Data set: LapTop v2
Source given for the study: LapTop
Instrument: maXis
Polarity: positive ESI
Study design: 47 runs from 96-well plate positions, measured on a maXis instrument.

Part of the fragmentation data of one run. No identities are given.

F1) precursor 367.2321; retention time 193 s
<moz>365.1967 365.1533 349.1974 349.1556 347.1850 323.1930 295.0859 236.1446 235.1273 218.1247 165.0672 149.0648 148.0506 124.0411</moz>
<intensity>1.000 0.673 0.719 0.484 0.556 0.451 0.399 0.601 0.634 0.412 0.451 0.843 0.758 0.451</intensity>

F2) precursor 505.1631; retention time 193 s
<moz>366.0801 365.0888 267.1573 265.1398 265.1053 261.1092 249.1466 221.0985 187.0380 181.0494 177.1637 151.1132 147.1168 105.0710</moz>
<intensity>0.137 0.106 1.000 0.491 0.402 0.130 0.259 0.111 0.110 0.131 0.118 0.126 0.168 0.127</intensity>

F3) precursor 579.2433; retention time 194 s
<moz>577.2236 577.1763 417.1533 387.1397 351.1772 339.1776 335.1502 323.1444 267.1536 233.0787 181.0476 173.0579 168.0750 167.0712</moz>
<intensity>0.250 0.224 0.264 0.351 0.210 0.234 0.323 0.216 0.873 0.325 0.720 0.389 0.224 1.000</intensity>

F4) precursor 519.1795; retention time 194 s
<moz>277.1383 277.1067 268.1566 267.1568 211.0711 195.1080 190.0836 189.0923 181.0546 175.0763 166.1445 151.0062 147.1192 115.0605</moz>
<intensity>0.191 0.252 0.235 1.000 0.194 0.194 0.183 0.281 0.206 0.244 0.174 0.188 0.180 0.188</intensity>

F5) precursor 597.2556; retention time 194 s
<moz>417.1524 353.1908 352.1892 351.1781 351.1426 335.1614 267.1558 263.0858 233.0792 185.1067 181.0507 167.0693 161.1044 153.0496</moz>
<intensity>0.211 0.304 0.187 0.260 0.187 0.168 1.000 0.162 0.441 0.166 0.792 0.342 0.174 0.164</intensity>

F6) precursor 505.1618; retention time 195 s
<moz>285.1294 267.1594 265.1402 245.0701 235.0785 219.1001 193.1564 181.0470 151.1080 135.1154 135.0807 133.0986 119.0883 109.1019</moz>
<intensity>0.379 1.000 0.241 0.230 0.277 0.255 0.266 0.258 0.244 0.277 0.244 0.244 0.255 0.393</intensity>

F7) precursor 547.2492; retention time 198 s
<moz>325.1947 309.1902 307.1510 305.1326 301.1372 282.0978 267.1572 249.1078 214.1566 199.1483 181.0537 173.0982 159.0001 91.0561</moz>
<intensity>0.130 0.124 0.371 0.574 0.124 0.124 1.000 0.167 0.120 0.179 0.163 0.126 0.120 0.132</intensity>

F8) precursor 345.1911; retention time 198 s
<moz>187.0731 185.1143 181.0496 163.0739 157.0631 137.0597 131.0483 129.0684 128.0645 122.0364 117.0682 105.0688 103.0538 94.0405</moz>
<intensity>0.078 0.222 0.144 0.134 0.102 1.000 0.192 0.103 0.075 0.419 0.075 0.095 0.187 0.273</intensity>

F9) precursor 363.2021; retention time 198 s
<moz>361.1883 219.0782 171.0810 163.0743 161.0601 137.0596 137.0159 129.0694 123.0424 122.0362 115.0585 105.0698 103.0535 94.0415</moz>
<intensity>0.149 0.103 0.169 0.179 0.113 1.000 0.105 0.091 0.130 0.365 0.137 0.105 0.207 0.175</intensity>

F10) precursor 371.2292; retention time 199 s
<moz>191.1415 173.1319 149.1323 138.0996 137.0958 135.0800 134.1050 133.1009 122.0731 121.1016 119.0858 107.0849 105.0715 91.0552</moz>
<intensity>0.276 0.145 0.267 0.154 0.609 0.336 0.140 1.000 0.294 0.287 0.146 0.401 0.396 0.139</intensity>

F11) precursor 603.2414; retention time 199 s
<moz>600.3689 440.1434 361.1275 351.1272 342.1561 341.1931 339.1765 339.1436 338.1642 307.1529 295.1517 243.1070 181.0511 137.0597</moz>
<intensity>0.480 0.762 0.663 0.591 0.519 1.000 0.685 0.746 0.767 0.989 0.491 0.635 0.701 0.619</intensity>

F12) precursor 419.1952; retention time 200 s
<moz>330.1117 315.0881 247.0721 217.0861 205.0866 202.0602 190.0618 173.0604 167.0711 159.0820 156.0583 145.0647 117.0710 115.0554</moz>
<intensity>0.213 0.397 0.192 0.877 0.597 0.192 0.582 1.000 0.758 0.214 0.309 0.926 0.279 0.350</intensity>

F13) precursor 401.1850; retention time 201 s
<moz>321.0728 316.0889 315.0843 308.1000 293.0785 263.0685 247.0762 217.0841 208.0525 205.0835 190.0635 167.0719 163.0380 156.0571</moz>
<intensity>0.505 0.369 0.610 0.356 0.438 0.532 0.676 1.000 0.610 0.428 0.436 0.885 0.401 0.850</intensity>

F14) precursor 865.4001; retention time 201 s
<moz>605.2083 604.2074 603.2040 442.1543 441.1508 440.1422 287.1342 286.1350 285.1310 185.0440 181.0487</moz>
<intensity>0.053 0.224 1.000 0.032 0.076 0.053 0.029 0.043 0.449 0.037 0.020</intensity>

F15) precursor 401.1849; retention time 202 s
<moz>330.1096 315.0861 293.0812 271.0961 264.0789 253.0884 247.0719 219.0798 217.0867 205.0925 190.0669 181.0527 167.0696 156.0573</moz>
<intensity>0.665 0.556 0.594 0.521 0.598 0.530 0.540 0.530 0.706 0.582 0.527 0.508 0.575 1.000</intensity>

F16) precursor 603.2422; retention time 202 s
<moz>441.1502 341.1598 331.1101 319.1223 309.1781 307.1529 305.1358 287.0939 267.1543 197.0770 185.0412 181.0497 167.0703 137.0580</moz>
<intensity>0.876 0.443 0.628 0.484 0.316 1.000 0.360 0.313 0.383 0.416 0.413 0.770 0.593 0.581</intensity>

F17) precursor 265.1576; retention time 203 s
<moz>217.0866 209.1158 191.1084 190.0618 173.0585 156.0588 147.0442 145.0642 135.0838 129.0706 117.0705 115.0551 109.0990 102.0467</moz>
<intensity>0.255 0.176 0.145 0.552 0.422 0.283 0.367 0.287 0.148 0.243 0.306 1.000 0.148 0.246</intensity>

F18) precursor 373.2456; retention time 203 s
<moz>211.1701 193.1583 177.0913 175.1488 151.1485 151.1119 137.0966 135.1173 133.1006 123.0793 119.0854 109.1011 107.0859 105.0708</moz>
<intensity>0.542 1.000 0.209 0.742 0.445 0.572 0.300 0.595 0.375 0.347 0.222 0.829 0.390 0.177</intensity>

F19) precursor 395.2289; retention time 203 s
<moz>393.2391 228.1009 213.0927 211.0903 183.0940 181.0835 181.0498 168.0731 167.0712 149.0935 145.0987 123.0448 121.0648 95.0845</moz>
<intensity>0.101 0.101 0.101 0.099 0.098 0.103 0.117 0.295 1.000 0.128 0.155 0.238 0.125 0.099</intensity>

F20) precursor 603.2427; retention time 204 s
<moz>441.1551 395.1945 323.1807 307.1504 305.1649 267.1645 265.1380 217.0764 207.0789 197.0443 185.0451 181.0486 179.0753 165.0568</moz>
<intensity>0.372 0.293 0.539 1.000 0.338 0.228 0.332 0.241 0.283 0.233 0.338 0.542 0.280 0.306</intensity>

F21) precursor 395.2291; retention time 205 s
<moz>393.2124 393.1796 377.1778 366.8417 247.0916 223.1004 215.1412 213.0753 185.1162 169.0511 167.0681 125.9843 122.0602 107.0812</moz>
<intensity>0.516 0.426 0.363 0.326 0.548 0.484 0.342 0.326 0.448 0.463 1.000 0.332 0.326 0.474</intensity>

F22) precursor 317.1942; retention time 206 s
<moz>167.0340 165.0180 161.0945 158.0786 147.0679 147.0463 133.0651 121.0609 115.0563 108.0545 107.0497 105.0689 105.0338 95.0846</moz>
<intensity>0.426 0.161 0.069 0.088 0.094 0.093 0.202 0.092 0.165 0.085 1.000 0.269 0.112 0.061</intensity>

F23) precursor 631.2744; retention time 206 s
<moz>409.2195 365.1937 351.1775 347.1526 307.1506 291.1187 265.1154 243.1440 190.1284 182.0515 181.0522 167.0706 143.0880 108.0175</moz>
<intensity>0.244 0.332 0.568 0.253 0.523 0.460 0.372 0.259 0.287 0.247 1.000 0.321 0.241 0.247</intensity>

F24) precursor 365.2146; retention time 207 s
<moz>363.1841 349.1923 349.1517 347.1794 347.1448 321.1638 307.1526 251.1220 167.0670 153.0193 147.1218 111.0473 99.0696 54.0340</moz>
<intensity>0.580 1.000 0.350 0.540 0.305 0.365 0.295 0.540 0.575 0.485 0.490 0.405 0.290 0.295</intensity>

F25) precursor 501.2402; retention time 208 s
<moz>423.1975 317.1457 315.0795 313.1060 311.1868 311.1326 284.1555 267.1543 265.1422 245.0703 214.1158 185.1150 167.0724 121.0692</moz>
<intensity>0.670 0.891 0.734 0.835 1.000 0.679 0.881 0.835 0.863 0.679 0.780 0.853 0.853 0.798</intensity>

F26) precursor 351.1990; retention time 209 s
<moz>349.1980 349.1635 335.2258 333.2514 333.1601 289.1400 210.0758 207.1004 189.0950 172.1236 147.0768 146.0744 111.0435 48.9066</moz>
<intensity>0.500 1.000 0.441 0.312 0.527 0.387 0.312 0.307 0.312 0.317 0.333 0.307 0.462 0.376</intensity>

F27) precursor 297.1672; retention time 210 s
<moz>191.1059 177.1269 167.0729 147.0808 145.1027 133.0656 115.0551 108.0533 107.0482 106.0706 105.0700 103.0524 95.0531 91.0567</moz>
<intensity>0.125 0.157 0.114 0.151 0.219 0.456 0.147 0.197 0.958 0.245 1.000 0.193 0.110 0.189</intensity>

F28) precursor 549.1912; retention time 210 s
<moz>547.1911 351.1692 311.1770 309.1664 308.1557 307.1541 307.1112 279.1197 269.1374 267.1520 267.1225 251.1311 193.0930 119.0863</moz>
<intensity>0.358 0.371 0.336 0.637 0.550 1.000 0.493 0.349 0.432 0.428 0.380 0.340 0.393 0.367</intensity>

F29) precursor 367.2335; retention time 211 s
<moz>365.1932 365.1625 350.1987 349.1985 305.1715 303.1543 250.1488 249.1450 230.2921 213.0782 168.0984 165.1286 151.0761 146.1009</moz>
<intensity>0.717 0.318 0.263 1.000 0.180 0.153 0.173 0.191 0.149 0.224 0.125 0.138 0.125 0.125</intensity>

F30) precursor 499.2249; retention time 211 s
<moz>497.2998 497.2632 285.1519 243.0758 181.0494 169.0511 161.1044 151.0373 149.0932 147.0409 139.0382 107.0492 105.0700 103.0521</moz>
<intensity>1.000 0.750 0.526 0.599 0.974 0.500 0.487 0.822 0.612 0.678 0.526 0.599 0.520 0.711</intensity>
